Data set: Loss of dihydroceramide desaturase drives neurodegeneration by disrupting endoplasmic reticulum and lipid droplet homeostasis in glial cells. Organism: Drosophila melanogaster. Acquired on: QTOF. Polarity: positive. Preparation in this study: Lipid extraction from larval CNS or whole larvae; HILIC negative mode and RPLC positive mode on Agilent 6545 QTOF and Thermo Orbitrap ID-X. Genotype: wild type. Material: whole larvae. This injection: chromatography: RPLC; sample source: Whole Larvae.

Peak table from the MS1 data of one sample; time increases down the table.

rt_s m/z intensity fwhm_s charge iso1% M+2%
81 712.168 1.3e3 2 - - -
81 296.065 8.9e3 7 - - -
81 144.048 7.9e3 3 - - -
81 648.127 7.3e3 3 1 25 -
81 300.003 6.9e3 4 - - -
81 331.148 5.9e3 2 - - -
81 290.085 4.8e3 3 - - -
81 647.116 3.6e3 2 - - -
81 421.112 3.4e3 3 - - -
81 221.019 3.1e3 2 - - -
81 1153.996 3.0e3 3 2 137 -
81 670.109 2.7e3 2 - - -
81 230.187 2.5e3 3 - - -
81 564.145 2.3e3 6 - - -
81 179.090 2.0e3 2 - - -
81 349.231 1.5e3 3 - - -
81 241.116 1.5e3 3 - - -
81 622.208 1.5e3 2 - - -
82 305.001 9.5e3 3 - - -
82 145.049 7.7e3 11 - - -
82 327.994 6.9e3 3 - - -
82 321.985 6.2e3 5 - - -
82 219.083 6.1e3 3 - - -
82 352.056 3.6e3 4 - - -
82 239.111 3.5e3 3 - - -
82 368.114 3.4e3 5 - - -
82 707.221 2.9e3 5 - - -
82 198.099 2.9e3 3 - - -
82 392.034 2.8e3 3 - - -
82 501.078 2.4e3 4 - - -
82 90.976 2.4e3 3 - - -
82 374.106 2.2e3 3 - - -
82 182.128 2.1e3 3 - - -
82 602.143 1.9e3 3 - - -
82 336.225 1.8e3 8 - - -
82 559.101 1.8e3 3 - - -
82 606.130 1.5e3 3 - - -
82 231.145 1.4e3 4 - - -
82 493.049 1.3e3 2 - - -
82 260.027 8.0e3 4 - - -
82 164.930 7.9e3 3 - - -
82 485.064 7.5e3 4 1 15 -
82 264.014 4.7e3 3 - - -
82 87.044 4.1e3 7 - - -
82 168.963 4.0e3 4 - - -
82 543.132 3.2e3 6 1 23 -
82 320.975 3.1e3 4 - - -
82 191.076 2.8e3 3 - - -
82 238.966 2.7e3 2 - - -
82 533.156 2.7e3 5 - - -
82 82.945 2.7e3 3 - - -
82 343.968 2.4e3 3 - - -
82 491.052 2.4e3 3 - - -
82 827.180 1.5e3 4 - - -
82 254.941 1.4e3 2 - - -
82 385.953 1.3e3 2 - - -
82 226.952 1.3e3 2 - - -
83 80.947 6.8e3 3 - - -
83 142.948 5.0e3 4 - - -
83 481.022 4.2e3 2 - - -
83 214.006 3.0e3 5 - - -
83 118.122 2.8e3 4 - - -
83 254.018 2.7e3 6 - - -
83 483.020 2.5e3 3 - - -
83 507.037 2.0e3 2 - - -
83 823.138 1.7e3 3 - - -
83 543.022 1.6e3 3 - - -
83 517.053 1.5e3 5 - - -
83 540.979 1.4e3 2 - - -
83 765.180 5.7e3 4 1 35 38
83 96.921 5.3e3 4 - - -
83 180.903 5.3e3 5 - - -
83 496.996 4.1e3 3 - - -
83 155.042 2.9e3 6 - - -
83 98.918 2.1e3 4 - - -
83 556.953 1.8e3 3 - - -
83 534.147 1.8e3 5 - - -
83 554.956 1.8e3 2 - - -
83 368.028 1.7e3 4 - - -
83 258.981 1.6e3 2 - - -
83 839.112 1.5e3 4 - - -
83 232.959 1.5e3 4 - - -
83 285.997 1.4e3 3 - - -
83 538.985 1.3e3 3 - - -
84 177.024 5.6e3 5 - - -
84 192.025 5.4e3 3 - - -
84 192.158 4.7e3 12 - - -
84 236.997 3.9e3 6 - - -
84 151.048 3.7e3 6 - - -
84 101.070 3.5e3 10 - - -
84 196.877 3.0e3 4 - - -
84 498.994 2.6e3 4 - - -
84 188.035 2.2e3 5 - - -
84 162.955 2.1e3 7 - - -
84 514.968 1.8e3 3 - - -
84 523.010 1.7e3 2 - - -
84 841.111 1.5e3 3 - - -
84 112.895 9.0e3 5 - - -
84 449.066 7.5e3 6 1 18 -
84 501.037 4.9e3 5 1 16 -
